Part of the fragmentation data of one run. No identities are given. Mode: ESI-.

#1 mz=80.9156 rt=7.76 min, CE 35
Abundant (33-100%):
80.9156
Low abundance (0-8%):
80.9639

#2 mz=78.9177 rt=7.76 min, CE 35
Abundant (33-100%):
78.9177

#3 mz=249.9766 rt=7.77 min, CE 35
Abundant (33-100%):
249.9776
Low abundance (0-8%):
112.0215; 151.8147; 209.0886

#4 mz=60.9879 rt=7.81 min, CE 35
Abundant (33-100%):
60.9919

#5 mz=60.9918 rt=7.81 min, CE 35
Abundant (33-100%):
60.9918

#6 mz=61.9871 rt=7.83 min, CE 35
Abundant (33-100%):
61.9871; 61.9952
Low abundance (0-8%):
60.9919

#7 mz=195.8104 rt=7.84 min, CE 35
Abundant (33-100%):
160.8413
Less abundant (8-33%):
195.8104
Low abundance (0-8%):
54.0823; 79.9560; 105.8940; 158.8461

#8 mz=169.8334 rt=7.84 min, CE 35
Abundant (33-100%):
132.8668; 134.8643
Less abundant (8-33%):
169.8332

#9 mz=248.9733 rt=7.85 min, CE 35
Abundant (33-100%):
248.9731

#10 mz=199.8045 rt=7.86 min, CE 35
Abundant (33-100%):
162.8382; 164.8354; 199.8046
Low abundance (0-8%):
54.0600; 63.0887

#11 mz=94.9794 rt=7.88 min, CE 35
Abundant (33-100%):
76.9688; 94.9794

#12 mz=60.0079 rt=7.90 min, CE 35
Abundant (33-100%):
60.0078
Less abundant (8-33%):
59.9840

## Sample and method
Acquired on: Thermo Scientific Q Exactive
This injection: run type: pooled QC; Pooled; dilution factor: 1; lc column type: HILIC
Title: Glycine betaine uptake and metabolism in marine microbial communities
Repository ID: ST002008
